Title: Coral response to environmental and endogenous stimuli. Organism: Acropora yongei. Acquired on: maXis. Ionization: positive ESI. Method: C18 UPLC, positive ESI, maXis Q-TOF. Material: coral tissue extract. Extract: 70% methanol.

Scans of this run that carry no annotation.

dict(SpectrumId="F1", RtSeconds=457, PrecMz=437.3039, ms2=[(435.3633, 7.81), (404.2856, 26.34), (403.2812, 100.00), (349.1952, 18.09), (347.2011, 8.25), (332.1382, 9.26), (325.1070, 7.67), (285.2849, 9.70), (274.1584, 9.84), (254.1151, 7.67), (243.0117, 7.67), (221.1148, 14.48), (208.1409, 7.81), (204.1066, 7.53), (129.0941, 8.83), (129.0783, 7.96), (112.9604, 7.81), (109.0624, 8.25)])

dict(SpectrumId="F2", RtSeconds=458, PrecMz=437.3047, ms2=[(421.2208, 3.66), (405.2949, 6.42), (405.2376, 3.92), (404.2827, 15.21), (403.2821, 100.00), (385.2715, 4.88), (350.2045, 11.30), (349.1982, 34.28), (332.1935, 9.82), (266.2844, 4.30), (251.1829, 4.88), (233.0884, 3.53), (221.1123, 5.78), (218.9295, 4.24), (204.1178, 5.39), (177.0536, 3.72), (165.0869, 4.43), (147.0403, 8.41)])

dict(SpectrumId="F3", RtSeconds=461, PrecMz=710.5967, ms2=[(708.5552, 6.60), (664.4473, 7.10), (643.4346, 6.35), (528.8511, 6.60), (511.2202, 6.23), (481.7744, 6.60), (461.8687, 7.72), (421.2767, 6.35), (399.2294, 7.22), (379.3381, 7.84), (379.2196, 14.20), (378.3335, 28.15), (368.2198, 8.59), (356.8974, 7.22), (356.2296, 11.08), (355.2243, 100.00), (334.2772, 6.48), (288.9159, 6.48)])

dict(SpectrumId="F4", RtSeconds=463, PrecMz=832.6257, ms2=[(817.5880, 14.37), (816.6228, 15.60), (816.5822, 14.67), (815.6885, 15.30), (815.5848, 20.80), (814.6998, 13.76), (814.5768, 100.00), (798.5403, 15.60), (796.5674, 15.91), (791.4701, 15.60), (717.2422, 13.15), (655.2650, 14.06), (638.7979, 18.65), (465.3476, 14.06), (449.3161, 18.04), (294.9442, 14.99), (227.1672, 17.13), (104.1004, 16.21)])

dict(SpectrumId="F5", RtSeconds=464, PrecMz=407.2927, ms2=[(389.2521, 22.31), (351.1720, 19.83), (327.0900, 20.26), (296.1609, 26.46), (295.1500, 100.00), (282.1808, 23.56), (281.1732, 90.95), (277.9006, 23.56), (276.1450, 21.50), (266.0141, 26.04), (233.1120, 21.07), (180.0233, 23.15), (174.0680, 24.39), (149.0229, 49.18), (148.9785, 21.07), (130.0748, 29.76), (124.9979, 19.02), (107.9655, 19.02)])

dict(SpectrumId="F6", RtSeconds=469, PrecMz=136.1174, ms2=[(136.1141, 11.87), (134.0939, 21.53), (133.0882, 9.25), (122.0929, 12.27), (121.1453, 13.07), (121.1103, 13.48), (121.0854, 100.00), (120.0799, 81.88), (119.0721, 22.74), (118.0616, 9.25), (107.0696, 10.06), (106.0641, 11.27), (104.0433, 11.87), (102.0457, 12.67), (95.0742, 9.45), (93.0552, 11.47), (92.0214, 9.86), (81.9142, 9.05)])

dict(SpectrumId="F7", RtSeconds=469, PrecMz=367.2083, ms2=[(324.3317, 100.00), (260.1074, 44.77), (221.0838, 44.06), (215.0680, 53.84), (213.0792, 47.55), (210.0600, 45.45), (209.0488, 48.26), (198.0642, 43.36), (193.0824, 41.97), (181.0630, 43.36), (165.1631, 48.26), (159.1119, 41.26), (151.0480, 41.26), (146.0851, 47.55), (133.0249, 44.06), (118.0721, 44.06), (113.0004, 41.26), (105.0694, 55.26)])

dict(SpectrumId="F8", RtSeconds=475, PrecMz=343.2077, ms2=[(268.1023, 51.94), (237.0760, 55.83), (223.0651, 48.06), (205.0501, 56.58), (183.0352, 54.28), (155.0861, 48.06), (153.0212, 89.17), (147.0490, 100.00), (143.0891, 48.06), (137.0713, 50.39), (135.0748, 46.50), (129.0759, 54.28), (128.9787, 51.94), (121.0666, 55.05), (119.0821, 47.28), (111.9832, 50.39), (107.0823, 51.17), (105.0328, 62.80)])

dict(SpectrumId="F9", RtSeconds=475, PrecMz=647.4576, ms2=[(572.2615, 7.45), (533.1304, 7.45), (449.2792, 7.20), (429.3172, 7.45), (385.2188, 7.45), (362.2059, 10.81), (361.2535, 7.20), (361.2046, 29.08), (345.2331, 7.08), (345.1957, 11.43), (344.1946, 8.70), (343.1930, 100.00), (327.2151, 6.96), (311.1714, 8.07), (295.1159, 8.07), (235.1067, 7.08), (223.0901, 7.33), (107.0844, 7.33)])

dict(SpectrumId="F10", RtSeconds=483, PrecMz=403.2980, ms2=[(387.2146, 12.82), (386.2746, 58.74), (385.3397, 12.35), (385.2697, 100.00), (363.2881, 20.51), (345.2859, 12.82), (275.1407, 10.96), (274.1428, 11.42), (268.7934, 10.49), (222.1771, 11.19), (210.1004, 10.49), (199.1440, 15.38), (187.1445, 11.19), (185.1163, 11.19), (184.1212, 15.61), (171.1137, 13.05), (165.1094, 17.02), (157.0501, 14.92)])

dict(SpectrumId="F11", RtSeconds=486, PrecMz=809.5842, ms2=[(758.2505, 14.09), (468.2548, 11.36), (430.2678, 23.18), (429.2579, 100.00), (428.2477, 22.50), (427.7593, 11.36), (427.2459, 60.21), (407.2900, 16.59), (404.9198, 11.36), (404.2846, 14.32), (403.2811, 50.68), (385.2734, 32.28), (347.0037, 12.27), (331.2240, 12.05), (302.1449, 11.36), (288.9159, 11.36), (226.9575, 14.32), (184.0770, 23.41)])

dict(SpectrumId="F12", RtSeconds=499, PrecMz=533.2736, ms2=[(531.3757, 55.90), (517.2610, 35.31), (516.2441, 48.82), (515.2458, 100.00), (506.2873, 58.82), (486.2536, 32.36), (474.3209, 29.41), (472.4071, 41.77), (431.3159, 34.72), (341.1860, 33.54), (302.1348, 30.59), (291.2413, 41.77), (290.1148, 31.18), (262.9234, 32.36), (210.9263, 35.90), (177.1273, 32.95), (175.9479, 28.23), (107.9634, 34.13)])

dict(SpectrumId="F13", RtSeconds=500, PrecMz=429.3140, ms2=[(427.4271, 10.12), (427.3407, 34.91), (414.2043, 12.50), (413.2917, 11.31), (412.2920, 42.85), (411.2873, 100.00), (389.3080, 10.71), (372.1570, 8.93), (363.3071, 10.52), (359.2483, 10.12), (349.2289, 10.12), (331.1996, 9.12), (246.0866, 9.52), (223.1070, 9.52), (211.0307, 13.89), (175.1177, 11.31), (139.1061, 11.90), (120.9748, 8.93)])

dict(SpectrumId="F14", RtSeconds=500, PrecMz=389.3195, ms2=[(347.2679, 9.94), (333.2450, 13.77), (301.2144, 10.73), (205.1555, 12.98), (179.1429, 100.00), (177.1240, 32.32), (175.1481, 13.77), (175.1125, 11.79), (173.1010, 9.94), (165.1271, 12.98), (151.1078, 11.39), (150.1032, 13.51), (147.1182, 12.59), (137.0975, 9.94), (135.0803, 12.84), (133.1011, 12.98), (123.0796, 21.33), (107.0851, 13.90)])

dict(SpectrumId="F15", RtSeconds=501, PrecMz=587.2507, ms2=[(527.4889, 66.37), (527.2054, 100.00), (513.2281, 57.37), (510.1956, 40.97), (509.1847, 45.87), (496.1871, 39.32), (484.2211, 44.25), (483.2061, 42.63), (481.1986, 62.28), (456.2198, 45.06), (440.1973, 46.72), (328.8781, 36.87), (269.1299, 52.43), (267.0737, 37.68), (262.9753, 41.78), (175.9455, 39.32), (125.0982, 43.44), (107.9658, 37.68)])

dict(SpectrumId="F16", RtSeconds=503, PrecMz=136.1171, ms2=[(134.0948, 22.57), (134.0790, 4.43), (122.0900, 18.29), (121.0880, 100.00), (120.0801, 33.76), (120.0504, 7.08), (118.0635, 7.82), (115.0511, 7.08), (108.0875, 6.49), (107.1296, 9.00), (107.0721, 9.14), (106.0654, 25.66), (105.0571, 5.46), (105.0408, 8.56), (94.0620, 8.85), (61.9453, 5.90)])

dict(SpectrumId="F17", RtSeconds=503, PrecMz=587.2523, ms2=[(559.2201, 56.79), (543.2420, 65.45), (530.3488, 55.57), (528.1923, 72.84), (517.3130, 82.73), (511.1972, 55.57), (509.1795, 71.59), (483.2083, 100.00), (404.8519, 55.57), (368.8388, 62.95), (361.8737, 79.03), (317.1606, 72.84), (283.1303, 58.04), (243.9365, 58.04), (226.9636, 60.51), (208.0974, 60.51), (177.1113, 70.40), (123.1159, 61.70)])

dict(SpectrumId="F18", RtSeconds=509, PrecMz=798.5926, ms2=[(796.5908, 7.37), (781.5465, 13.23), (780.5546, 11.24), (634.4664, 9.74), (605.4457, 6.37), (560.4171, 7.99), (428.2543, 6.87), (393.2404, 7.49), (285.2142, 18.10), (276.9067, 6.49), (203.1069, 6.49), (185.0795, 11.49), (184.0748, 100.00), (175.1440, 7.24), (145.0959, 8.12), (121.0995, 7.12), (117.0664, 6.49), (104.1110, 6.62)])

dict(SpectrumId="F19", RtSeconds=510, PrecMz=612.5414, ms2=[(362.2139, 30.55), (356.2881, 37.74), (356.2580, 31.15), (297.2048, 100.00), (271.1308, 35.35), (252.1320, 35.35), (251.1186, 36.53), (245.1062, 38.93), (243.9454, 30.55), (239.2304, 42.51), (196.1750, 57.51), (194.9393, 31.73), (184.0723, 33.55), (178.0976, 34.13), (129.9906, 41.93), (123.1135, 34.13), (103.0775, 33.55), (95.0837, 38.93)])

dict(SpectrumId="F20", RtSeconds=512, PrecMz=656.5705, ms2=[(527.3963, 67.66), (483.8511, 100.00), (441.3495, 90.77), (411.8692, 69.21), (411.1990, 79.99), (280.8909, 76.89), (265.1414, 67.66), (211.0358, 75.34), (208.8903, 70.76), (195.1813, 86.12), (175.1461, 69.21), (169.1640, 76.89), (158.9636, 76.89), (152.1505, 79.99), (143.0484, 93.80), (135.1138, 66.11), (133.0858, 66.11), (95.0838, 92.26)])

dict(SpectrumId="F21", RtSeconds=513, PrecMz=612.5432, ms2=[(507.2561, 20.00), (332.2907, 15.59), (305.1351, 16.76), (298.2092, 21.47), (297.2073, 100.00), (295.1471, 18.24), (275.2569, 15.89), (272.8650, 15.00), (257.2432, 16.47), (239.2319, 26.77), (220.9275, 15.00), (195.1746, 16.47), (177.1765, 16.18), (167.1439, 16.18), (154.1657, 16.18), (153.1592, 15.89), (101.0572, 16.18), (99.1299, 16.47)])

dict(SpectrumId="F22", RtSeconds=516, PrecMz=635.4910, ms2=[(575.4240, 23.03), (361.2690, 24.55), (334.2440, 35.16), (333.2409, 100.00), (301.2186, 22.42), (285.2189, 40.31), (267.2043, 27.88), (251.1821, 28.78), (241.1944, 25.46), (226.9510, 25.46), (201.1641, 31.52), (197.1303, 26.37), (175.1449, 45.75), (171.1178, 30.62), (149.1292, 32.74), (147.1151, 40.92), (119.0850, 28.17), (107.0863, 21.52)])

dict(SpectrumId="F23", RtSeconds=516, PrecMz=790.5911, ms2=[(788.5790, 15.92), (729.4919, 27.66), (729.4574, 22.90), (587.4086, 15.64), (519.2430, 13.68), (449.2408, 16.48), (437.1738, 14.53), (436.9750, 14.81), (424.3376, 14.25), (423.0432, 15.09), (389.1618, 18.99), (353.2449, 14.25), (305.2108, 14.81), (288.9227, 17.04), (226.9453, 14.25), (185.0757, 21.51), (184.0728, 100.00), (90.9762, 17.32)])

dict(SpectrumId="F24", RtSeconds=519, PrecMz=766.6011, ms2=[(653.3363, 4.70), (463.8810, 4.51), (448.8315, 4.13), (424.8829, 4.22), (413.8792, 4.61), (411.3163, 5.47), (405.1441, 4.32), (403.2755, 4.13), (399.2094, 4.32), (385.2211, 4.42), (380.9492, 5.57), (315.2565, 4.51), (270.9771, 6.72), (268.9433, 6.34), (226.9545, 15.36), (185.0749, 13.15), (184.0731, 100.00), (158.9662, 6.52)])

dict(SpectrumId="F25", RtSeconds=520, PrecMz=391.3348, ms2=[(359.2888, 30.88), (335.2130, 15.69), (331.2495, 12.74), (261.1321, 12.74), (191.1817, 16.66), (183.1153, 14.71), (180.1521, 42.65), (179.2072, 15.44), (179.1433, 100.00), (175.1463, 13.72), (159.1219, 14.71), (149.0951, 14.71), (138.0655, 15.93), (124.0828, 13.72), (123.0804, 40.94), (109.0613, 20.84), (105.0669, 12.74), (95.0819, 15.44)])

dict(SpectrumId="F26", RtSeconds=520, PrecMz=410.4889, ms2=[(366.3624, 17.42), (306.8436, 39.43), (296.2174, 23.85), (287.0854, 41.27), (270.3126, 18.34), (270.0150, 27.51), (267.1286, 29.35), (242.9150, 55.03), (222.1147, 36.68), (221.1251, 31.19), (193.0824, 52.28), (173.0743, 37.62), (162.9352, 39.43), (150.9966, 49.53), (150.1272, 100.00), (127.9905, 44.04), (123.0387, 47.69), (109.1058, 50.47)])

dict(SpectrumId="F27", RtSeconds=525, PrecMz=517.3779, ms2=[(515.3555, 45.37), (407.3462, 47.06), (365.2546, 69.79), (335.1983, 42.04), (306.8957, 47.91), (295.1120, 49.60), (269.8612, 32.78), (266.8976, 36.14), (263.1975, 32.78), (243.9395, 35.30), (226.9500, 83.19), (200.9458, 47.06), (200.2435, 32.78), (193.0906, 34.47), (175.9504, 52.98), (162.0523, 50.44), (158.9635, 100.00), (121.0993, 37.83)])

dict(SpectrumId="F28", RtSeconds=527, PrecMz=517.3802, ms2=[(515.3633, 67.48), (501.4505, 35.82), (485.3355, 50.00), (475.3369, 37.51), (453.2540, 44.15), (420.7307, 34.17), (393.3553, 30.83), (390.2827, 39.16), (382.3112, 40.85), (378.3679, 38.33), (347.0678, 45.84), (326.2097, 31.66), (298.8616, 35.00), (226.9552, 29.16), (224.9629, 35.82), (175.9484, 100.00), (158.9633, 54.16), (128.9473, 30.83)])

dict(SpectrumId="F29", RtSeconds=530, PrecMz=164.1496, ms2=[(150.1198, 9.95), (149.1193, 23.94), (148.1099, 19.70), (147.0873, 8.69), (138.0864, 10.38), (136.8823, 7.84), (136.1079, 10.60), (136.0338, 7.42), (135.1029, 100.00), (134.0948, 45.56), (133.0766, 10.17), (132.0798, 12.71), (121.0860, 19.49), (120.1004, 9.32), (120.0808, 25.42), (116.9867, 9.11), (106.0713, 12.29), (94.0626, 13.56)])

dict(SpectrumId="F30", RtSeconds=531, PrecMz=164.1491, ms2=[(150.1247, 11.69), (149.1180, 41.36), (148.1138, 14.16), (147.1018, 12.13), (146.0928, 11.24), (145.0866, 12.36), (137.1060, 10.11), (136.1064, 28.76), (135.1038, 100.00), (134.0954, 76.17), (122.0977, 12.59), (121.0829, 11.69), (120.0798, 26.07), (108.0812, 7.64), (107.0718, 12.81), (106.0651, 11.24), (97.0638, 13.26), (92.0461, 14.83)])

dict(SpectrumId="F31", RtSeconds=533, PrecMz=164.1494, ms2=[(150.1196, 7.59), (149.1141, 10.05), (148.1056, 7.93), (147.1601, 3.35), (138.0915, 8.82), (137.1530, 4.23), (136.9596, 6.35), (136.1036, 9.17), (135.9762, 4.76), (135.1039, 100.00), (134.0952, 46.56), (121.0932, 9.70), (120.0805, 18.35), (118.9650, 5.47), (118.0680, 5.29), (101.9374, 7.76), (94.0622, 12.52), (45.9489, 6.70)])

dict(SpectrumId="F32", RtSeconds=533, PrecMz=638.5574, ms2=[(500.0651, 44.13), (370.8987, 42.34), (353.2158, 54.07), (337.1294, 50.45), (325.1356, 41.44), (320.8722, 49.55), (308.9080, 45.93), (301.1468, 60.36), (295.1912, 89.17), (286.2133, 49.55), (264.9284, 45.03), (229.0677, 57.66), (211.1608, 55.87), (176.1489, 52.27), (175.1481, 100.00), (171.0698, 41.44), (165.1634, 50.45), (152.1534, 64.85)])

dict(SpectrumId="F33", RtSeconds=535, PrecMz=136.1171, ms2=[(134.0969, 23.30), (132.1372, 2.87), (124.0386, 2.69), (122.0904, 10.66), (121.9814, 4.48), (121.0882, 100.00), (121.0403, 4.03), (120.0793, 38.53), (118.1306, 2.42), (117.0580, 4.30), (115.0555, 4.12), (107.0679, 4.30), (106.0637, 16.49), (105.0552, 6.54), (104.0456, 4.93), (93.0687, 3.76), (92.0463, 5.02), (91.0541, 7.98)])

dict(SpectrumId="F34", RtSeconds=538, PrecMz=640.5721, ms2=[(638.5377, 54.56), (631.9837, 17.70), (394.3391, 19.17), (369.2110, 19.17), (303.1918, 17.40), (298.2049, 28.60), (297.2057, 100.00), (295.1953, 17.40), (279.0275, 17.11), (267.2669, 41.87), (260.0569, 17.40), (205.0861, 20.34), (195.1739, 25.96), (177.1623, 25.08), (175.1469, 17.99), (154.1659, 17.11), (151.1440, 40.68), (111.1215, 20.94)])

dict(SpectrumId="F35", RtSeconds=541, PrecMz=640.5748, ms2=[(638.5381, 35.46), (638.3203, 12.62), (621.9099, 13.63), (356.2761, 16.83), (299.2115, 12.22), (298.2071, 51.50), (297.2038, 100.00), (286.2798, 17.23), (279.1924, 12.22), (268.2614, 14.83), (267.2661, 28.46), (249.2615, 12.02), (221.0687, 11.42), (195.1722, 28.46), (177.1643, 22.24), (153.1192, 14.02), (149.1339, 11.42), (93.0685, 13.42)])

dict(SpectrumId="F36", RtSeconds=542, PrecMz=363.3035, ms2=[(307.2275, 18.36), (279.1559, 7.34), (275.2080, 6.59), (221.1842, 7.78), (215.1758, 7.13), (180.1475, 12.20), (179.1415, 100.00), (158.9658, 9.94), (150.0979, 6.91), (137.0897, 6.70), (135.0823, 11.34), (133.1035, 13.17), (124.0797, 6.81), (123.0790, 58.30), (122.0714, 11.77), (109.0637, 12.85), (97.0599, 7.34), (90.9762, 6.70)])

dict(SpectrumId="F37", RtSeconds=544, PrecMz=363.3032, ms2=[(361.2422, 18.05), (307.2265, 77.10), (289.2517, 20.92), (275.1938, 18.63), (221.1136, 19.48), (193.1545, 25.22), (180.1445, 24.07), (179.1430, 100.00), (158.9637, 34.67), (151.1142, 20.35), (138.1358, 21.20), (135.0771, 20.63), (124.0865, 32.37), (123.1198, 17.76), (123.0800, 79.10), (110.0643, 17.19), (109.0651, 30.66), (105.0718, 17.19)])

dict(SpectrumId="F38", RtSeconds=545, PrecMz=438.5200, ms2=[(423.2308, 78.13), (396.2521, 79.71), (380.1917, 92.22), (379.2570, 70.35), (376.8193, 79.71), (367.2079, 79.71), (363.2753, 96.90), (329.2526, 67.19), (321.0956, 89.06), (281.1342, 65.61), (270.3286, 73.45), (242.2884, 98.48), (225.8971, 62.51), (214.2541, 70.35), (159.9814, 79.71), (125.0199, 95.32), (113.1356, 53.13), (111.0433, 100.00)])

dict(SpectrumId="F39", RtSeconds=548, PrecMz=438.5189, ms2=[(435.8654, 48.38), (403.1882, 45.15), (370.2317, 40.84), (349.2061, 37.62), (337.1144, 51.60), (303.1390, 44.09), (303.0905, 44.09), (270.3162, 80.62), (268.3011, 61.29), (266.2774, 52.69), (242.2720, 48.38), (234.9267, 41.93), (225.0789, 65.60), (223.0235, 48.38), (214.2534, 100.00), (205.0798, 63.42), (168.9366, 41.93), (167.1025, 62.35)])

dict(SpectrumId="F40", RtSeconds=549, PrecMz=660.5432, ms2=[(604.4647, 22.31), (603.4717, 20.17), (598.4435, 19.36), (589.4224, 14.78), (519.4924, 22.85), (518.4915, 100.00), (504.8646, 18.27), (501.4890, 18.27), (500.4741, 51.90), (377.2724, 16.13), (371.2587, 14.51), (317.9092, 13.44), (280.2597, 13.44), (267.1224, 13.44), (262.2531, 26.34), (252.8704, 15.59), (226.1012, 16.66), (200.9530, 15.05)])

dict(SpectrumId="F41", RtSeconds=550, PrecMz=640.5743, ms2=[(519.5208, 32.31), (518.6276, 28.19), (518.4925, 100.00), (500.4734, 47.18), (445.1972, 25.65), (443.0625, 27.68), (438.4873, 26.16), (393.3037, 23.59), (374.2830, 25.12), (370.2053, 26.67), (354.2713, 33.84), (297.2055, 77.43), (267.2683, 48.71), (262.2560, 47.69), (216.9257, 33.84), (214.1995, 24.10), (195.1727, 41.03), (158.9646, 25.12)])

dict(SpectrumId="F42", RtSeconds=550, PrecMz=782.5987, ms2=[(782.6004, 8.67), (780.5623, 8.33), (780.3702, 9.69), (765.5594, 18.37), (764.5477, 11.90), (651.8026, 10.38), (493.0494, 7.48), (482.3784, 7.65), (449.3641, 8.84), (446.9164, 10.03), (438.5082, 9.01), (226.9491, 7.48), (217.0341, 7.48), (212.1858, 8.33), (193.1934, 8.16), (185.0910, 12.24), (184.0755, 100.00), (184.0297, 9.69)])

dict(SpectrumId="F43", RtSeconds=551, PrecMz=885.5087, ms2=[(823.6072, 12.94), (819.4885, 17.94), (818.4869, 58.84), (817.4878, 100.00), (617.1183, 14.12), (583.2884, 15.88), (548.8234, 16.17), (524.8428, 12.65), (516.2611, 14.42), (491.9199, 12.94), (481.8813, 19.41), (430.9076, 16.17), (342.8878, 13.82), (340.9411, 17.94), (325.0610, 12.65), (226.9495, 35.60), (200.9576, 20.89), (158.9620, 14.12)])

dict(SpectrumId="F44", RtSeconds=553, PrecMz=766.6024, ms2=[(626.7864, 3.53), (625.8700, 3.34), (593.2812, 3.41), (461.3832, 3.47), (438.5174, 3.72), (427.2324, 3.47), (396.9281, 3.22), (395.3017, 4.21), (394.3034, 20.57), (393.2980, 42.87), (370.8457, 3.16), (362.9377, 5.02), (360.3247, 3.78), (281.1779, 3.28), (226.9506, 8.80), (186.0825, 6.38), (185.0751, 11.96), (184.0741, 100.00)])

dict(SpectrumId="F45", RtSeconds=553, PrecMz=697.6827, ms2=[(515.6959, 13.82), (453.2122, 14.07), (394.2997, 14.32), (361.3218, 37.94), (360.3227, 100.00), (354.8941, 13.32), (353.9050, 12.82), (334.1694, 13.56), (325.2798, 14.32), (325.1578, 13.56), (270.9784, 13.06), (269.0718, 13.82), (226.9540, 12.82), (200.9552, 18.85), (167.1081, 15.83), (158.9632, 13.32), (135.0012, 13.32), (121.0604, 16.58)])

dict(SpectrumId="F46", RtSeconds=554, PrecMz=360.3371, ms2=[(360.3360, 85.06), (295.1270, 83.59), (249.1560, 79.10), (242.0606, 58.20), (205.0121, 92.53), (199.1166, 55.22), (189.0723, 65.67), (184.2083, 100.00), (179.1440, 91.06), (165.1330, 64.16), (158.9619, 95.51), (150.1279, 40.31), (144.9788, 92.53), (137.1160, 71.63), (135.0775, 44.78), (122.9774, 77.59), (90.9766, 77.59)])

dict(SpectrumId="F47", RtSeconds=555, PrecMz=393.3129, ms2=[(378.3598, 13.65), (333.2780, 12.67), (327.2239, 9.55), (323.1685, 11.11), (316.1307, 6.82), (309.1529, 4.29), (282.1748, 7.02), (281.1742, 23.58), (248.8572, 7.80), (231.1416, 4.09), (163.1490, 10.14), (161.1268, 12.48), (161.0864, 6.82), (154.8930, 6.63), (150.0266, 40.75), (149.0235, 100.00), (125.0805, 10.53), (122.1003, 12.67)])

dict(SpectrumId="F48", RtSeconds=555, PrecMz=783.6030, ms2=[(764.5588, 2.12), (597.4756, 2.06), (415.2751, 3.39), (414.2672, 17.76), (413.4754, 2.15), (413.2650, 59.42), (409.2727, 3.11), (394.2988, 36.23), (393.2969, 100.00), (329.1130, 2.25), (301.1382, 3.57), (226.9503, 2.31), (184.0725, 5.91)])

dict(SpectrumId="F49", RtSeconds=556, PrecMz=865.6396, ms2=[(863.5031, 12.23), (685.7366, 13.18), (557.8949, 12.47), (507.3321, 12.95), (498.3354, 12.23), (496.3009, 43.41), (495.2968, 100.00), (480.9458, 16.31), (471.8285, 11.99), (430.8943, 11.99), (421.9151, 12.23), (412.3189, 11.75), (394.3042, 25.42), (393.3708, 13.18), (393.2988, 70.75), (388.8543, 12.95), (295.0957, 12.47), (226.9505, 25.90)])

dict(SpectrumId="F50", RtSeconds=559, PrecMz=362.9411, ms2=[(361.2447, 56.28), (360.3386, 41.06), (317.1644, 37.07), (305.1241, 27.15), (301.1809, 21.85), (265.8780, 21.85), (242.0536, 25.82), (240.0576, 29.79), (227.9573, 30.46), (226.9526, 64.22), (185.0731, 20.53), (179.1460, 20.53), (163.1438, 31.79), (158.9614, 100.00), (152.1090, 26.48), (151.0774, 27.81), (149.0199, 32.44), (122.9792, 41.06)])

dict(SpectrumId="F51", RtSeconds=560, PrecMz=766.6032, ms2=[(592.8107, 4.38), (566.8910, 5.35), (492.8512, 6.42), (487.2386, 5.45), (472.4258, 5.55), (395.3041, 5.06), (394.3066, 16.64), (393.2935, 24.61), (354.8976, 4.77), (268.9672, 4.28), (226.9516, 4.09), (200.9540, 10.02), (186.0844, 4.18), (185.0770, 10.02), (184.0728, 100.00), (184.0030, 5.64), (137.0949, 4.18), (124.9983, 10.41)])

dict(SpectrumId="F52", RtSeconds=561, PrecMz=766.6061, ms2=[(726.7744, 4.82), (565.1080, 5.71), (547.3270, 4.82), (513.7672, 5.02), (496.8441, 6.30), (483.3846, 5.81), (394.2951, 5.22), (393.2976, 26.68), (369.0691, 6.49), (362.9151, 5.02), (270.0255, 5.02), (265.9759, 4.92), (243.9310, 5.71), (226.9488, 8.95), (185.0774, 10.93), (184.0739, 100.00), (158.9642, 10.83), (128.9314, 5.22)])

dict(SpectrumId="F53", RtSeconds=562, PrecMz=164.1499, ms2=[(150.1279, 8.58), (149.1203, 13.07), (148.1127, 14.86), (148.0764, 6.68), (147.0996, 10.49), (136.1078, 7.63), (135.1026, 100.00), (134.8736, 7.76), (134.0947, 80.13), (122.0898, 8.17), (121.0893, 8.31), (120.0801, 30.25), (119.0734, 7.63), (118.0652, 8.17), (115.0555, 7.76), (110.0747, 7.90), (107.0725, 12.81), (92.0577, 8.17)])

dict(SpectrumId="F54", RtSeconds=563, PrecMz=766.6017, ms2=[(530.3033, 4.09), (529.0438, 3.94), (472.2689, 3.65), (456.9892, 3.65), (396.9109, 3.42), (394.2945, 11.16), (393.2942, 20.09), (362.9294, 5.88), (311.1678, 3.35), (294.9449, 6.62), (226.9514, 8.04), (197.0796, 3.57), (185.0741, 7.21), (184.0726, 100.00), (179.1034, 3.79), (158.9652, 3.35), (158.8761, 3.65), (104.1047, 3.87)])

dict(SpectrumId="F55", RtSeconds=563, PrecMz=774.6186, ms2=[(472.9221, 42.65), (414.2806, 50.00), (405.2207, 41.20), (402.2296, 39.72), (383.1942, 39.72), (369.8909, 35.29), (363.8377, 34.55), (362.9264, 37.51), (310.9150, 35.29), (294.9483, 38.25), (277.1714, 34.55), (243.9469, 39.72), (229.0402, 41.20), (227.9542, 34.55), (226.9525, 100.00), (200.9625, 45.60), (184.0742, 47.08), (104.1098, 41.20)])

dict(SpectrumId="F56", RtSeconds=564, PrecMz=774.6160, ms2=[(770.9758, 36.28), (570.7875, 41.94), (561.8507, 37.10), (437.1828, 42.73), (414.2773, 58.85), (393.3017, 46.79), (388.9783, 45.16), (364.9363, 74.20), (363.1478, 38.70), (362.9313, 95.16), (343.1120, 41.13), (280.8919, 44.37), (270.9825, 41.94), (268.9539, 45.16), (243.9443, 61.30), (226.9497, 100.00), (216.9258, 46.79), (104.1049, 46.79)])

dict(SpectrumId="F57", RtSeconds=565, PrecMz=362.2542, ms2=[(344.1602, 49.61), (333.2486, 59.86), (313.2505, 42.52), (306.1097, 58.26), (243.2045, 44.90), (205.1594, 100.00), (189.1571, 45.67), (187.1534, 51.95), (179.1396, 60.64), (164.9183, 40.94), (163.1087, 43.30), (157.0033, 43.30), (150.1205, 46.45), (125.1008, 47.23), (124.0811, 43.30), (109.0668, 40.94), (107.0847, 66.13), (93.0690, 51.17)])

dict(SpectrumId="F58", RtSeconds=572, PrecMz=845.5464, ms2=[(831.6000, 67.91), (757.9204, 61.75), (641.4408, 100.00), (626.2296, 65.46), (597.3710, 56.81), (592.8171, 77.79), (557.2017, 59.26), (543.3056, 63.01), (504.8764, 60.52), (504.0584, 56.81), (490.8932, 56.81), (437.2112, 67.91), (420.8797, 56.81), (405.2315, 66.69), (362.9300, 59.26), (341.1594, 56.81), (226.9486, 88.90), (123.9429, 58.04)])

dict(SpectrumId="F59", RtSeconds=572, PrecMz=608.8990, ms2=[(605.3945, 15.36), (452.8029, 18.26), (394.3172, 15.94), (362.9377, 14.21), (351.1826, 14.49), (267.1151, 15.08), (265.9779, 15.08), (252.8763, 20.58), (245.1124, 14.21), (226.9495, 15.65), (216.9483, 16.81), (216.9189, 15.36), (201.0438, 15.36), (200.9516, 100.00), (171.1003, 14.78), (158.9669, 22.31), (151.1284, 20.00), (135.0004, 17.40)])

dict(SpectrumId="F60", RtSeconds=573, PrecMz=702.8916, ms2=[(700.9568, 15.91), (699.5402, 18.75), (643.4890, 16.76), (596.8751, 14.49), (475.4561, 14.49), (396.3035, 16.48), (393.2937, 14.21), (371.2499, 14.77), (362.9240, 28.42), (335.1832, 13.35), (296.9538, 15.62), (295.8711, 14.21), (294.8705, 14.21), (236.8793, 14.49), (226.9513, 100.00), (197.0735, 13.35), (178.1242, 16.48), (158.9622, 33.52)])

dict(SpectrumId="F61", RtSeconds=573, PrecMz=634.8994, ms2=[(502.8217, 15.05), (434.8759, 13.92), (432.8074, 17.04), (411.9011, 15.34), (398.1717, 14.49), (369.1669, 15.05), (362.9212, 15.05), (362.8202, 17.61), (294.9363, 16.48), (279.1755, 13.64), (250.8663, 17.90), (228.9489, 15.91), (227.9493, 30.10), (226.9508, 100.00), (197.0288, 15.62), (191.0686, 15.62), (158.9653, 42.60), (105.0671, 13.92)])

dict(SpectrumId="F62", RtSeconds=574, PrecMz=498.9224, ms2=[(465.2573, 14.62), (419.2524, 21.59), (346.8290, 13.95), (315.8925, 18.60), (295.1493, 17.60), (294.9448, 17.27), (227.9597, 14.62), (226.9902, 19.60), (226.9494, 47.85), (185.1322, 14.28), (184.8913, 14.28), (162.0505, 24.58), (160.9696, 14.95), (159.9663, 15.94), (158.9628, 100.00), (142.9578, 13.62), (141.9768, 15.61), (137.0569, 20.26)])

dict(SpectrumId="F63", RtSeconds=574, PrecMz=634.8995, ms2=[(632.4865, 12.20), (587.8708, 10.46), (456.8350, 11.33), (436.8395, 10.24), (414.2674, 16.35), (372.9468, 10.24), (369.9219, 14.16), (320.8496, 11.77), (294.9361, 22.22), (293.1389, 12.20), (275.1236, 12.63), (263.2198, 10.68), (252.8973, 11.55), (247.1732, 13.07), (227.9627, 11.77), (226.9508, 100.00), (216.9232, 11.98), (158.9652, 25.93)])

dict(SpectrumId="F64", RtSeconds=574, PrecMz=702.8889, ms2=[(699.6297, 15.16), (699.4666, 18.71), (529.4271, 15.81), (489.9151, 15.48), (410.8638, 15.81), (377.2289, 17.74), (362.9380, 20.32), (360.2433, 15.16), (339.1555, 18.38), (294.9369, 34.84), (294.8644, 27.73), (227.9554, 16.77), (226.9506, 100.00), (200.9507, 18.71), (171.0717, 15.16), (158.9635, 29.03), (128.9535, 16.46), (108.0853, 20.97)])

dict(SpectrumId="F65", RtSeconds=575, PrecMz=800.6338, ms2=[(798.6164, 32.98), (743.4452, 34.56), (488.8780, 40.33), (464.8987, 33.51), (457.8326, 32.98), (456.8495, 29.84), (427.1761, 28.80), (407.2509, 26.72), (393.3117, 25.66), (389.1195, 27.75), (378.9098, 29.84), (377.2845, 28.28), (362.9217, 31.95), (352.9017, 26.19), (336.9279, 26.19), (226.9523, 100.00), (184.0728, 27.22), (158.9628, 29.84)])

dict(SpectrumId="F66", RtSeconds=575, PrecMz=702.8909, ms2=[(700.5414, 11.93), (643.5724, 13.35), (643.5017, 13.64), (606.2885, 13.35), (498.8954, 13.07), (424.2033, 13.64), (407.2268, 12.78), (368.8740, 13.07), (363.9370, 13.92), (362.8524, 15.05), (350.9305, 11.93), (294.9433, 15.05), (293.0583, 12.50), (274.1155, 15.34), (260.9205, 13.64), (243.9421, 13.64), (227.9516, 13.92), (226.9511, 100.00)])

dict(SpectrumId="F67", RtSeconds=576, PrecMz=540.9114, ms2=[(539.3848, 14.90), (539.2970, 13.88), (538.5901, 14.14), (470.7916, 14.14), (406.8534, 14.90), (402.0387, 15.94), (369.1760, 12.60), (337.8514, 12.60), (336.9261, 16.97), (283.2884, 12.60), (270.9731, 18.25), (226.9573, 14.90), (216.9290, 12.85), (200.9519, 100.00), (175.9623, 16.71), (173.0774, 13.37), (172.0969, 11.82), (158.9627, 15.43)])

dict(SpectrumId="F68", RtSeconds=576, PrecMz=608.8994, ms2=[(605.5243, 9.27), (543.3717, 11.79), (521.2142, 9.05), (436.8345, 10.95), (424.8430, 10.11), (405.8505, 9.69), (398.3163, 9.89), (397.1772, 9.47), (339.0762, 10.95), (336.9293, 18.95), (329.2719, 10.95), (268.9473, 11.16), (249.1588, 9.27), (242.9403, 9.27), (238.0794, 11.37), (226.9495, 14.11), (200.9524, 100.00), (158.9692, 9.69)])

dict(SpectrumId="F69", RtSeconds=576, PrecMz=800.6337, ms2=[(764.4916, 60.66), (656.7718, 76.39), (630.8332, 74.14), (445.0886, 76.39), (441.4935, 58.41), (419.2423, 80.88), (414.9016, 66.30), (394.8806, 61.81), (385.1025, 61.81), (349.1845, 59.56), (336.9215, 57.31), (321.8501, 80.88), (268.9473, 59.56), (226.9540, 100.00), (200.9517, 66.30), (184.0766, 98.85), (181.0213, 80.88), (122.9243, 67.40)])

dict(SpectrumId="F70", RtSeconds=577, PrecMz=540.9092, ms2=[(520.5652, 15.89), (483.2798, 13.71), (350.2303, 18.07), (330.1649, 22.12), (296.3041, 13.71), (269.0749, 18.69), (252.8796, 14.95), (234.2262, 12.77), (226.9519, 19.01), (218.9149, 13.09), (216.9201, 15.26), (201.9630, 17.14), (200.9533, 100.00), (195.0681, 12.77), (191.0723, 16.82), (181.0990, 17.76), (158.9627, 22.12), (135.0057, 24.30)])

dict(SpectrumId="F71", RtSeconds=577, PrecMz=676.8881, ms2=[(624.8792, 22.69), (600.8718, 16.44), (485.8207, 19.74), (472.9057, 43.75), (404.9118, 47.36), (385.8840, 17.76), (375.2929, 22.03), (341.0694, 20.07), (337.9268, 36.84), (336.9289, 100.00), (322.1465, 17.76), (298.8652, 18.09), (294.9388, 35.21), (271.9816, 16.77), (265.9671, 16.44), (240.9254, 16.77), (226.9577, 38.48), (158.9618, 19.41)])

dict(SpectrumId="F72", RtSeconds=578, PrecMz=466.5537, ms2=[(464.5275, 54.12), (412.2038, 49.42), (397.1793, 45.88), (323.1098, 63.55), (312.3193, 47.05), (309.1724, 54.12), (294.3229, 52.95), (291.2099, 54.12), (263.2035, 55.31), (245.0063, 69.39), (243.2960, 63.55), (242.2851, 91.76), (240.2634, 72.95), (189.0108, 100.00), (184.8884, 47.05), (177.1135, 55.31), (149.0583, 75.29), (113.0572, 78.80)])

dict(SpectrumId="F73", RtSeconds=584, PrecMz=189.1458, ms2=[(175.1345, 15.76), (174.1154, 16.37), (161.1291, 18.18), (160.1151, 13.64), (159.0943, 15.76), (150.1243, 29.10), (149.1188, 94.53), (146.0971, 12.43), (146.0803, 18.79), (135.0972, 16.37), (134.0951, 100.00), (131.0573, 18.48), (121.9660, 9.39), (121.0884, 13.64), (120.0766, 15.15), (108.9064, 30.00), (106.9011, 12.12)])

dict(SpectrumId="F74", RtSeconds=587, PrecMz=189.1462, ms2=[(189.1455, 15.87), (185.1027, 17.77), (175.1331, 36.82), (174.1137, 32.37), (173.1110, 16.50), (172.0965, 18.73), (160.1125, 15.87), (159.1068, 19.68), (150.1251, 17.46), (149.1183, 29.20), (148.1134, 33.64), (146.0995, 14.92), (145.0789, 22.53), (135.1001, 16.19), (134.0948, 100.00), (108.9043, 17.77), (106.0652, 18.09), (101.9673, 16.19)])
